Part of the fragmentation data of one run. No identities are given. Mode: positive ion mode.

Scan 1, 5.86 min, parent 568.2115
• [337.1059, 100%]
• [338.1075, 31%]
• [365.1363, 18%]
• [273.0209, 17%]
• [252.1388, 16%]
• [232.1024, 14%]
• [274.0831, 14%]
• [439.9618, 14%]
• [523.1296, 14%]
• [189.0197, 13%]
• [336.6854, 13%]
• [251.1169, 13%]
• [422.1185, 12%]
• [254.1040, 12%]
• [257.0718, 12%]
• [438.7866, 12%]
• [485.1104, 11%]
• [172.0896, 11%]
• [337.0174, 11%]
• [263.1190, 11%]
• [313.0911, 11%]
• [315.0572, 10%]

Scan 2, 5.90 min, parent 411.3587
• [411.3576, 100%]
• [174.0699, 21%]
• [336.1389, 21%]
• [254.1035, 21%]
• [220.2187, 19%]
• [139.1048, 18%]
• [111.1171, 17%]
• [364.7050, 17%]
• [365.1418, 17%]
• [334.3224, 16%]
• [372.2462, 16%]
• [193.1176, 16%]
• [97.0639, 16%]
• [310.0349, 16%]
• [402.6599, 15%]
• [313.2007, 15%]
• [195.1009, 15%]
• [321.0285, 14%]
• [247.0882, 14%]
• [409.3581, 14%]
• [153.0845, 14%]
• [153.1238, 14%]

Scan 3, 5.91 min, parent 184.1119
• [184.1116, 100%]
• [125.9897, 49%]
• [143.9942, 35%]
• [84.9580, 34%]
• [154.0577, 27%]
• [176.0358, 27%]
• [167.0826, 25%]
• [119.0893, 25%]
• [97.9713, 24%]
• [139.0485, 23%]
• [181.1039, 23%]
• [167.1186, 23%]
• [160.9717, 22%]
• [162.0185, 22%]
• [144.9690, 21%]
• [142.9604, 18%]
• [97.9926, 18%]
• [129.0642, 18%]
• [159.9693, 18%]
• [99.0781, 17%]
• [180.0192, 16%]
• [144.1371, 13%]

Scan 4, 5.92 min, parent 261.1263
• [250.2136, 100%]
• [105.0326, 99%]
• [127.0370, 77%]
• [229.0683, 74%]
• [200.1369, 71%]
• [178.1353, 70%]
• [185.1095, 70%]
• [186.1112, 68%]
• [243.1069, 66%]
• [216.0020, 65%]
• [245.1042, 65%]
• [101.0608, 64%]
• [215.0534, 62%]
• [179.9923, 61%]
• [174.8758, 55%]
• [224.9852, 53%]
• [153.9761, 52%]
• [166.0637, 48%]
• [202.8859, 48%]
• [259.1960, 48%]
• [149.0984, 47%]
• [227.2874, 47%]

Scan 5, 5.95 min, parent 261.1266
• [261.1289, 100%]
• [184.0993, 32%]
• [203.0984, 24%]
• [252.0727, 22%]
• [143.9986, 22%]
• [203.0701, 21%]
• [218.0906, 21%]
• [119.9586, 20%]
• [205.2234, 20%]
• [162.0049, 19%]
• [197.0467, 19%]
• [243.0760, 18%]
• [201.1143, 17%]
• [210.9679, 15%]
• [180.0191, 15%]
• [185.0988, 15%]
• [219.0900, 15%]
• [244.9986, 14%]
• [178.1009, 13%]
• [149.0572, 11%]
• [237.0232, 11%]
• [198.9603, 10%]

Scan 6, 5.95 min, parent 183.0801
• [183.0796, 100%]
• [141.9603, 98%]
• [79.9664, 77%]
• [160.9715, 73%]
• [97.9674, 71%]
• [97.9925, 65%]
• [162.0134, 65%]
• [171.0168, 58%]
• [84.9616, 56%]
• [163.0898, 52%]
• [165.0944, 52%]
• [105.0335, 51%]
• [167.1005, 51%]
• [147.0759, 49%]
• [159.9663, 48%]
• [161.9996, 47%]
• [106.0672, 46%]
• [161.0901, 45%]
• [162.0085, 43%]
• [143.9867, 42%]
• [170.0562, 34%]
• [101.9442, 31%]

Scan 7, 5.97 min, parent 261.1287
• [200.1203, 100%]
• [187.0163, 98%]
• [185.0421, 96%]
• [184.1102, 91%]
• [202.9966, 91%]
• [203.9836, 89%]
• [222.9088, 84%]
• [162.9884, 77%]
• [178.9990, 75%]
• [203.0363, 75%]
• [143.9939, 73%]
• [183.0892, 73%]
• [186.1118, 70%]
• [168.0735, 68%]
• [256.9542, 68%]
• [250.7771, 66%]
• [169.0802, 64%]
• [257.0690, 61%]
• [82.0295, 59%]
• [176.9514, 57%]
• [186.0143, 57%]
• [204.9132, 52%]

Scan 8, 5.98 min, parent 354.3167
• [331.3017, 100%]
• [107.0720, 74%]
• [142.9366, 73%]
• [325.1776, 71%]
• [167.0749, 70%]
• [324.9590, 69%]
• [97.0247, 68%]
• [248.8885, 66%]
• [261.8599, 66%]
• [205.0185, 63%]
• [160.9893, 62%]
• [349.3002, 62%]
• [332.2861, 60%]
• [332.6776, 60%]
• [223.1849, 59%]
• [85.0441, 58%]
• [331.2305, 58%]
• [189.0391, 56%]
• [226.9461, 56%]
• [331.2016, 56%]
• [99.9825, 55%]
• [147.0808, 55%]

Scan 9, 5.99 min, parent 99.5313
• [87.0050, 100%]
• [97.0302, 89%]
• [96.0089, 47%]
• [82.0115, 17%]

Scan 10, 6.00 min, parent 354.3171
• [331.3021, 100%]
• [220.1064, 82%]
• [349.3222, 73%]
• [332.7064, 72%]
• [311.8999, 66%]
• [113.0768, 65%]
• [352.1259, 64%]
• [340.2225, 59%]
• [179.0388, 57%]
• [314.9516, 56%]
• [304.8752, 55%]
• [339.2514, 54%]
• [258.1026, 53%]
• [321.1921, 52%]
• [335.2206, 51%]
• [293.0741, 50%]
• [267.0587, 49%]
• [117.9982, 48%]
• [269.2432, 48%]
• [160.9917, 47%]
• [331.1814, 47%]
• [241.1425, 46%]

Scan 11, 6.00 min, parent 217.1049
• [217.1046, 100%]
• [204.0544, 70%]
• [160.9942, 65%]
• [215.0200, 64%]
• [205.0781, 61%]
• [195.1146, 56%]
• [193.0815, 54%]
• [184.0885, 53%]
• [151.9377, 49%]
• [204.1453, 49%]
• [150.0979, 47%]
• [171.9801, 47%]
• [197.0300, 46%]
• [204.1139, 45%]
• [141.0932, 42%]
• [158.0862, 41%]
• [193.9998, 41%]
• [147.0855, 39%]
• [156.9783, 39%]
• [195.0552, 38%]
• [135.9686, 37%]
• [84.9597, 36%]

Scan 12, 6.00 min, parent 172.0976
• [114.0955, 100%]
• [172.0940, 100%]
• [83.0845, 51%]
• [107.0842, 50%]
• [142.0844, 50%]
• [162.0024, 49%]
• [125.9815, 43%]
• [137.1000, 42%]
• [151.9622, 41%]
• [131.0503, 35%]
• [149.9421, 22%]
• [120.9777, 20%]
• [93.9743, 5%]

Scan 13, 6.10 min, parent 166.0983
• [166.0958, 100%]
• [125.9870, 89%]
• [105.0367, 80%]
• [124.0874, 74%]
• [102.9726, 53%]
• [121.0893, 53%]
• [119.9979, 44%]
• [104.0204, 44%]
• [125.0661, 38%]
• [143.1458, 38%]
• [84.9561, 35%]
• [163.0264, 31%]
• [97.9896, 28%]
• [111.0542, 23%]
• [162.0100, 20%]
• [160.0145, 17%]
• [162.0885, 6%]

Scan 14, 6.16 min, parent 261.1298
• [261.1312, 100%]
• [184.0960, 48%]
• [221.7495, 29%]
• [215.1293, 24%]
• [153.1262, 21%]
• [149.1325, 18%]
• [185.1020, 18%]
• [190.9821, 18%]
• [196.9184, 18%]
• [256.1389, 15%]
• [175.1416, 14%]
• [132.9646, 14%]
• [183.0918, 13%]
• [101.0569, 12%]
• [199.1062, 8%]

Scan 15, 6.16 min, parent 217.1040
• [217.1076, 100%]
• [117.1036, 35%]
• [158.0756, 30%]
• [105.0294, 30%]
• [207.0617, 30%]
• [105.0530, 29%]
• [212.9884, 28%]
• [101.0596, 28%]
• [189.0445, 27%]
• [176.9909, 27%]
• [195.0451, 26%]
• [169.9862, 25%]
• [215.1235, 25%]
• [145.0168, 23%]
• [195.1007, 22%]
• [143.9986, 20%]
• [190.9079, 20%]
• [213.0842, 20%]
• [203.1013, 20%]
• [133.9315, 19%]
• [106.0375, 12%]
• [154.0946, 12%]

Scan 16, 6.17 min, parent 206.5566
• [195.0529, 100%]
• [166.0049, 49%]
• [160.9968, 48%]
• [124.0830, 47%]
• [125.9859, 40%]
• [154.0749, 40%]
• [197.0160, 40%]
• [204.0573, 36%]
• [147.0759, 35%]
• [167.0105, 35%]
• [83.0881, 35%]
• [163.1254, 30%]
• [166.1154, 28%]
• [201.9723, 24%]
• [163.0264, 22%]
• [114.0896, 4%]

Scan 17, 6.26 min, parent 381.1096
• [381.1049, 100%]
• [295.1884, 41%]
• [330.1187, 40%]
• [305.2331, 33%]
• [234.1609, 31%]
• [114.0876, 30%]
• [296.8166, 30%]
• [105.0347, 29%]
• [223.1701, 28%]
• [296.2927, 28%]
• [337.2025, 28%]
• [236.9836, 25%]
• [277.2922, 24%]
• [160.9868, 24%]
• [339.2187, 23%]
• [109.0499, 23%]
• [315.1282, 23%]
• [113.1276, 22%]
• [346.2192, 22%]
• [272.9852, 20%]
• [321.2422, 20%]
• [379.1867, 20%]

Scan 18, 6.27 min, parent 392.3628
• [392.3619, 100%]
• [349.3536, 25%]
• [350.3606, 15%]
• [375.3344, 14%]
• [363.1117, 13%]
• [177.1179, 12%]
• [339.2294, 12%]
• [275.1606, 11%]
• [376.3522, 11%]
• [352.0737, 10%]
• [353.1702, 10%]
• [254.0779, 10%]
• [265.2682, 10%]
• [246.1700, 10%]
• [382.1889, 9%]
• [190.0079, 9%]
• [239.0845, 9%]
• [242.0738, 9%]
• [299.0779, 9%]
• [313.1687, 9%]
• [164.1452, 9%]
• [123.1236, 9%]

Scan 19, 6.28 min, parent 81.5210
• [79.0175, 100%]
• [79.0675, 4%]

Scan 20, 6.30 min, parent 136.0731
• [136.0761, 100%]
• [118.9329, 39%]
• [119.0609, 37%]
• [114.0343, 28%]

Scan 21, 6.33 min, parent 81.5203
• [79.0178, 100%]

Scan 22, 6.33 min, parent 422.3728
• [365.1263, 100%]
• [407.3431, 93%]
• [358.3125, 85%]
• [377.3209, 82%]
• [317.1252, 79%]
• [374.2279, 75%]
• [89.0731, 66%]
• [413.7868, 66%]
• [405.0288, 65%]
• [170.9310, 62%]
• [329.1835, 62%]
• [389.3349, 62%]
• [321.1412, 61%]
• [377.3613, 61%]
• [376.3230, 59%]
• [349.3213, 58%]
• [86.0592, 57%]
• [319.2851, 56%]
• [226.2247, 55%]
• [356.2230, 54%]
• [119.0957, 53%]
• [210.1947, 53%]

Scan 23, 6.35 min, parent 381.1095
• [331.2102, 100%]
• [381.1048, 68%]
• [353.3543, 60%]
• [80.9526, 58%]
• [163.0770, 56%]
• [262.1750, 53%]
• [90.9783, 50%]
• [303.1557, 47%]
• [337.1987, 46%]
• [202.1220, 45%]
• [359.2322, 44%]
• [320.3381, 43%]
• [355.9641, 43%]
• [313.2108, 43%]
• [260.9146, 41%]
• [339.2073, 41%]
• [306.9755, 39%]
• [161.9694, 39%]
• [185.0257, 39%]
• [236.1057, 39%]
• [257.2440, 39%]
• [217.0523, 38%]

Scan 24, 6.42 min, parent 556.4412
• [556.4356, 100%]
• [177.1139, 32%]
• [337.1053, 28%]
• [540.4225, 24%]
• [539.4084, 23%]
• [133.0879, 21%]
• [371.2315, 20%]
• [257.0943, 19%]
• [513.6223, 19%]
• [121.0608, 19%]
• [105.0265, 18%]
• [511.1668, 18%]
• [535.6299, 18%]
• [536.7670, 18%]
• [99.1176, 17%]
• [168.1017, 17%]
• [280.0533, 17%]
• [372.0312, 17%]
• [531.1896, 17%]
• [367.2874, 17%]
• [554.4228, 16%]
• [354.2296, 16%]

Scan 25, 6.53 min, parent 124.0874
• [124.0858, 100%]
• [88.0216, 11%]

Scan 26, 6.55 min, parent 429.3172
• [429.3167, 100%]
• [324.3230, 11%]
• [133.0877, 11%]
• [427.2908, 6%]
• [345.3277, 6%]
• [122.0669, 6%]
• [343.2213, 5%]
• [279.2054, 5%]
• [420.2783, 5%]
• [423.6804, 5%]
• [95.0857, 5%]
• [150.1368, 5%]
• [307.1670, 5%]
• [85.1001, 5%]
• [184.0749, 5%]
• [242.9488, 5%]
• [331.2181, 5%]
• [407.8102, 5%]
• [329.6922, 5%]
• [268.1155, 4%]
• [263.1448, 4%]
• [144.0820, 4%]

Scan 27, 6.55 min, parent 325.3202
• [325.3212, 100%]
• [323.2504, 77%]
• [251.2808, 43%]
• [283.2574, 39%]
• [213.1914, 38%]
• [187.2009, 35%]
• [304.3094, 35%]
• [256.2469, 32%]
• [276.1177, 32%]
• [250.1160, 31%]
• [285.2743, 31%]
• [172.0896, 31%]
• [202.0937, 29%]
• [227.0746, 28%]
• [266.2533, 26%]
• [97.0995, 25%]
• [237.0842, 24%]
• [107.0883, 24%]
• [196.0710, 23%]
• [187.1683, 21%]
• [109.0995, 20%]
• [258.0865, 19%]

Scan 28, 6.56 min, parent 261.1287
• [261.1292, 100%]
• [184.1019, 39%]
• [219.0339, 32%]
• [235.0681, 26%]
• [217.1969, 25%]
• [179.0067, 23%]
• [160.1099, 20%]
• [165.0915, 20%]
• [222.0514, 20%]
• [242.0695, 20%]
• [255.1151, 20%]
• [190.9572, 19%]
• [203.0380, 19%]
• [191.0919, 19%]
• [235.9132, 19%]
• [202.1135, 18%]
• [100.9949, 18%]
• [255.0611, 17%]
• [191.1413, 16%]
• [201.0408, 15%]
• [172.0765, 14%]
• [226.0601, 14%]

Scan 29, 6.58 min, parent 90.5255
• [88.0221, 100%]
• [79.0184, 67%]
• [85.5196, 56%]
• [87.7830, 41%]
• [87.8091, 35%]
• [87.8557, 25%]

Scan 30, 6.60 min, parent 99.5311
• [88.0254, 100%]
• [87.0045, 81%]
• [97.9886, 79%]
• [79.0162, 76%]
• [88.9999, 66%]
• [82.0223, 59%]
• [93.8702, 6%]

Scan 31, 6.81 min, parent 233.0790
• [233.0759, 100%]
• [172.0948, 72%]
• [87.0458, 32%]
• [185.2369, 26%]
• [149.0792, 25%]
• [168.9251, 25%]
• [210.1256, 25%]
• [224.0084, 25%]
• [189.1321, 24%]
• [218.0709, 22%]
• [146.1178, 19%]
• [184.1021, 19%]
• [222.1406, 18%]
• [180.1099, 18%]
• [214.1071, 18%]
• [177.0757, 18%]
• [207.1219, 17%]
• [173.1032, 14%]
• [200.0387, 13%]
• [174.0724, 12%]
• [180.1393, 6%]

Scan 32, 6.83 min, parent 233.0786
• [233.0792, 100%]
• [172.0990, 14%]
• [162.0937, 11%]
• [152.0605, 9%]
• [200.9933, 9%]
• [173.0824, 9%]
• [158.0889, 8%]
• [192.9132, 8%]
• [195.0621, 8%]
• [222.1200, 8%]
• [217.0146, 8%]
• [209.0665, 8%]
• [141.0910, 7%]
• [151.9379, 7%]
• [197.9690, 7%]
• [209.9529, 7%]
• [161.0651, 6%]
• [87.0431, 6%]
• [179.0070, 5%]
• [106.0438, 4%]
• [170.1082, 1%]
• [116.8543, 1%]

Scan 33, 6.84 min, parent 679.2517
• [365.1376, 100%]
• [337.1072, 46%]
• [366.1370, 26%]
• [677.4814, 18%]
• [367.1490, 15%]
• [338.1083, 11%]
• [339.1053, 7%]
• [85.0002, 7%]
• [233.0761, 6%]
• [305.1742, 6%]
• [486.2373, 5%]
• [327.2317, 5%]
• [587.7642, 5%]
• [355.2311, 5%]
• [619.2749, 5%]
• [365.1912, 5%]
• [446.2108, 5%]
• [514.0960, 5%]
• [676.9466, 5%]
• [675.9641, 5%]
• [243.0970, 5%]
• [430.2789, 5%]

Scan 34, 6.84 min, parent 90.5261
• [88.0231, 100%]
• [79.0181, 36%]
• [85.5179, 33%]

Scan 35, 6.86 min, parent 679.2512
• [365.1364, 100%]
• [337.1053, 51%]
• [677.4808, 42%]
• [366.1417, 29%]
• [367.1415, 20%]
• [338.1046, 19%]
• [445.2447, 11%]
• [282.1603, 10%]
• [359.2430, 9%]
• [363.2623, 9%]
• [172.0925, 9%]
• [247.0820, 8%]
• [320.6689, 8%]
• [418.9920, 8%]
• [288.9231, 8%]
• [434.1601, 8%]
• [447.2319, 8%]
• [389.9985, 8%]
• [315.1177, 7%]
• [457.2352, 7%]
• [536.1366, 7%]
• [677.3713, 7%]

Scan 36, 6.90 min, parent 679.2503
• [365.1360, 100%]
• [337.1046, 58%]
• [677.4782, 35%]
• [366.1367, 31%]
• [338.1015, 13%]
• [677.3734, 10%]
• [404.1928, 9%]
• [297.0628, 8%]
• [131.0685, 7%]
• [365.1945, 7%]
• [384.2515, 7%]
• [141.0317, 6%]
• [365.2210, 6%]
• [615.1199, 6%]
• [141.0931, 6%]
• [445.2379, 6%]
• [318.0995, 6%]
• [367.3671, 6%]
• [677.1989, 6%]
• [307.2298, 6%]
• [367.1459, 6%]
• [559.3535, 6%]

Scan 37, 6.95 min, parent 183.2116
• [99.1136, 100%]
• [92.0492, 94%]
• [173.0456, 93%]
• [164.9665, 88%]
• [84.9616, 78%]
• [112.0895, 75%]
• [132.9646, 74%]
• [180.0138, 72%]
• [113.1297, 69%]
• [141.1664, 66%]
• [156.1350, 66%]
• [114.0854, 65%]
• [141.9589, 51%]
• [159.9667, 31%]
• [170.9752, 21%]

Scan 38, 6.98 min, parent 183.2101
• [143.9926, 100%]
• [143.9652, 68%]
• [123.0823, 60%]
• [113.9613, 56%]
• [130.0462, 55%]
• [141.9585, 55%]
• [105.0324, 54%]
• [131.9806, 53%]
• [142.0654, 53%]
• [159.9239, 52%]
• [165.1299, 50%]
• [166.0919, 48%]
• [145.0119, 45%]
• [106.0662, 43%]
• [99.9646, 41%]
• [137.1069, 40%]
• [85.1027, 36%]

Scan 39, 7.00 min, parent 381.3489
• [381.3535, 100%]
• [145.1028, 32%]
• [267.2013, 29%]
• [213.1681, 24%]
• [240.2200, 24%]
• [350.1212, 24%]
• [364.2450, 23%]
• [133.1020, 23%]
• [172.1011, 23%]
• [268.1088, 21%]
• [102.0827, 21%]
• [159.1183, 21%]
• [362.2708, 20%]
• [363.3242, 20%]
• [95.0840, 20%]
• [239.9120, 20%]
• [373.2281, 19%]
• [319.3380, 18%]
• [321.2844, 17%]
• [338.3800, 17%]
• [241.2318, 17%]
• [333.3372, 17%]

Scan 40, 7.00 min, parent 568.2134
• [337.1070, 100%]
• [254.0981, 36%]
• [172.0971, 25%]
• [329.1904, 24%]
• [338.0911, 23%]
• [553.4320, 21%]
• [117.0561, 21%]
• [99.1194, 19%]
• [507.9957, 18%]
• [335.2057, 17%]
• [234.9186, 17%]
• [371.0802, 17%]
• [362.8954, 16%]
• [173.1055, 16%]
• [253.1246, 16%]
• [327.2057, 16%]
• [357.0336, 16%]
• [453.0182, 16%]
• [225.0835, 15%]
• [311.1520, 15%]
• [479.2905, 14%]
• [289.0678, 14%]

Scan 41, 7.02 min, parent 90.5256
• [88.0234, 100%]
• [87.5242, 60%]
• [79.0179, 47%]
• [88.2362, 20%]
• [88.4249, 14%]

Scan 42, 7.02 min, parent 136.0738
• [136.0750, 100%]
• [117.9592, 18%]
• [95.0586, 15%]

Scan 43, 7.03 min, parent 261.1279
• [261.1297, 100%]
• [131.0388, 35%]
• [188.0778, 30%]
• [221.0068, 28%]
• [101.0635, 27%]
• [127.0795, 27%]
• [242.1746, 27%]
• [139.1116, 26%]
• [160.9890, 26%]
• [237.8195, 24%]
• [87.0450, 24%]
• [88.9361, 24%]
• [242.1282, 23%]
• [105.0325, 22%]
• [250.1569, 22%]
• [129.0053, 21%]
• [213.9672, 21%]
• [177.1019, 21%]
• [185.1081, 21%]
• [148.0974, 20%]
• [209.1524, 19%]
• [219.0986, 17%]

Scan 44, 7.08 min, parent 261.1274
• [220.1861, 100%]
• [201.1284, 97%]
• [169.0491, 86%]
• [184.0992, 81%]
• [228.0855, 78%]
• [99.0721, 71%]
• [127.0371, 71%]
• [186.1131, 69%]
• [219.1577, 69%]
• [147.1338, 68%]
• [243.0978, 64%]
• [242.1625, 57%]
• [189.1129, 54%]
• [199.1539, 46%]
• [175.1232, 32%]
• [174.0356, 28%]

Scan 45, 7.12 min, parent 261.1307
• [261.1282, 100%]
• [134.9343, 36%]
• [186.1107, 25%]
• [203.0758, 25%]
• [184.1020, 24%]
• [218.9517, 24%]
• [249.1424, 23%]
• [121.0761, 22%]
• [177.0518, 22%]
• [202.1108, 20%]
• [202.1560, 20%]
• [224.8303, 13%]
• [197.9520, 2%]

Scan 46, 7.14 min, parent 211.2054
• [149.0566, 100%]
• [129.9897, 89%]
• [109.1030, 83%]
• [195.1258, 79%]
• [105.0337, 70%]
• [120.0807, 61%]
• [94.0630, 60%]
• [170.0951, 59%]
• [106.0396, 55%]
• [85.1011, 45%]
• [101.0849, 45%]
• [83.0881, 44%]
• [95.0839, 43%]
• [211.2020, 42%]
• [193.0015, 39%]
• [172.0924, 38%]
• [193.2004, 34%]
• [143.9915, 33%]
• [175.0970, 31%]
• [106.0560, 17%]
• [81.0672, 14%]
• [153.1730, 5%]

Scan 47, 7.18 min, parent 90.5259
• [88.0235, 100%]
• [78.4324, 74%]
• [79.0177, 67%]
• [87.5058, 49%]
• [90.5239, 12%]

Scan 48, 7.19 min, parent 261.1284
• [261.1296, 100%]
• [97.0717, 30%]
• [145.0288, 27%]
• [258.1476, 24%]
• [258.1124, 23%]
• [125.0595, 21%]
• [217.1053, 19%]
• [232.0876, 18%]
• [245.1015, 17%]
• [225.1436, 15%]
• [227.1259, 14%]
• [259.2892, 12%]
• [245.1824, 11%]
• [189.1212, 9%]
• [201.1144, 7%]

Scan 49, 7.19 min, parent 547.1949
• [337.1060, 100%]
• [545.4025, 48%]
• [233.0750, 34%]
• [202.1081, 31%]
• [171.1157, 29%]
• [457.2521, 26%]
• [255.0837, 24%]
• [187.1441, 22%]
• [343.1445, 22%]
• [207.1134, 21%]
• [231.0952, 21%]
• [489.3417, 21%]
• [211.1125, 21%]
• [503.3337, 21%]
• [527.3752, 21%]
• [385.2566, 20%]
• [509.3241, 20%]
• [320.9145, 20%]
• [218.1612, 19%]
• [377.2110, 19%]
• [533.5019, 19%]
• [151.9820, 19%]

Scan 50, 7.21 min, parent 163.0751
• [143.9701, 100%]
• [105.0344, 98%]
• [96.0538, 90%]
• [122.0693, 79%]

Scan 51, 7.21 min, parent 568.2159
• [337.1017, 100%]
• [338.1043, 29%]
• [537.0483, 21%]
• [255.1039, 19%]
• [254.1039, 16%]
• [340.0541, 15%]
• [252.1391, 14%]
• [172.0953, 13%]
• [566.2925, 13%]
• [133.0839, 12%]
• [504.1414, 12%]
• [226.1142, 11%]
• [368.3781, 11%]
• [245.7587, 11%]
• [258.0581, 11%]
• [338.1393, 11%]
• [262.1850, 11%]
• [231.0649, 10%]
• [368.3440, 10%]
• [532.9142, 10%]
• [219.0842, 10%]
• [253.1346, 10%]

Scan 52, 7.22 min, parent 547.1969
• [545.4011, 100%]
• [337.1078, 99%]
• [545.3672, 76%]
• [338.1135, 52%]
• [234.1183, 47%]
• [495.6643, 37%]
• [234.0879, 35%]
• [527.3843, 33%]
• [338.9185, 33%]
• [544.4224, 33%]
• [233.0811, 32%]
• [336.8755, 32%]
• [423.1409, 31%]
• [315.2235, 30%]
• [338.1576, 30%]
• [509.3824, 30%]
• [454.3403, 28%]
• [249.9529, 27%]
• [390.2262, 27%]
• [457.1458, 24%]
• [287.0100, 24%]
• [416.0628, 24%]

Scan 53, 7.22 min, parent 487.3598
• [487.3583, 100%]
• [233.0851, 16%]
• [339.3029, 15%]
• [285.1874, 15%]
• [485.3432, 13%]
• [161.1331, 12%]
• [117.0886, 12%]
• [212.0640, 12%]
• [313.2780, 12%]
• [173.0745, 12%]
• [147.1001, 11%]
• [337.2844, 11%]
• [401.1214, 11%]
• [255.0995, 10%]
• [485.2503, 10%]
• [327.9657, 10%]
• [191.1141, 10%]
• [250.1918, 10%]
• [254.1027, 9%]
• [352.3202, 9%]
• [283.1262, 9%]
• [475.1956, 9%]

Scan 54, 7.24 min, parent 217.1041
• [217.1065, 100%]
• [204.1570, 26%]
• [197.0122, 22%]
• [116.0712, 22%]
• [157.0682, 20%]
• [154.0109, 19%]
• [195.0538, 19%]
• [95.0840, 18%]
• [197.0526, 18%]
• [175.0971, 17%]
• [157.0433, 16%]
• [158.0815, 16%]
• [144.1062, 14%]
• [144.9810, 14%]
• [197.2536, 4%]
• [172.1186, 4%]

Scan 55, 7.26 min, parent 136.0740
• [136.0750, 100%]
• [116.9768, 56%]
• [91.9653, 41%]
• [94.0360, 41%]

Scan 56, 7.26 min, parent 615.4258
• [337.1062, 100%]
• [615.4272, 96%]
• [233.0799, 46%]
• [307.8961, 45%]
• [383.1187, 44%]
• [99.0959, 41%]
• [250.7236, 41%]
• [199.1400, 39%]
• [224.0798, 37%]
• [395.0166, 35%]
• [398.3547, 33%]
• [285.1874, 33%]
• [291.1035, 33%]
• [156.0630, 32%]
• [357.1996, 31%]
• [333.1891, 30%]
• [384.2091, 30%]
• [613.3461, 30%]
• [415.7060, 28%]
• [338.0999, 28%]
• [516.2664, 28%]
• [317.2140, 27%]

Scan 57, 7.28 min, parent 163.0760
• [105.0344, 100%]
• [163.0775, 100%]
• [88.0757, 57%]
• [145.0095, 55%]
• [117.9787, 32%]
• [84.9597, 27%]

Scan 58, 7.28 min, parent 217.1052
• [217.1055, 100%]
• [147.0854, 58%]
• [105.0326, 55%]
• [161.0976, 43%]
• [171.1155, 43%]
• [158.0835, 33%]
• [195.0479, 32%]
• [189.1127, 28%]
• [173.0847, 27%]
• [189.8407, 16%]
• [160.1225, 10%]
• [206.9157, 9%]
• [178.9961, 7%]

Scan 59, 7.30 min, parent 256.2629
• [256.2630, 100%]
• [156.0678, 25%]
• [115.0728, 24%]
• [131.0457, 24%]
• [173.0974, 23%]
• [123.1214, 22%]
• [217.1343, 22%]
• [190.0380, 21%]
• [83.0873, 20%]
• [182.1674, 20%]
• [153.1261, 19%]
• [161.1304, 19%]
• [140.1524, 19%]
• [191.1771, 19%]
• [222.9234, 18%]
• [237.2138, 18%]
• [243.1565, 18%]
• [170.0950, 18%]
• [158.0962, 17%]
• [219.2047, 17%]
• [186.1090, 17%]
• [208.0182, 17%]

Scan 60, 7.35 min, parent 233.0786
• [233.0779, 100%]
• [203.1064, 19%]
• [87.0421, 18%]
• [189.1154, 17%]
• [130.0824, 15%]
• [192.9626, 15%]
• [197.0158, 15%]
• [209.0661, 15%]
• [172.1005, 14%]
• [211.9276, 14%]
• [186.1090, 13%]
• [204.1366, 13%]
• [212.1418, 13%]
• [85.0972, 13%]
• [200.1088, 13%]
• [193.2250, 6%]
• [181.8535, 5%]

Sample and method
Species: Homo sapiens
MS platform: maXis (Bruker Daltonics maXis series)
Preparation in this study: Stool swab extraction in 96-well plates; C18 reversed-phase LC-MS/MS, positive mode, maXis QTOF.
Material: human stool
Title: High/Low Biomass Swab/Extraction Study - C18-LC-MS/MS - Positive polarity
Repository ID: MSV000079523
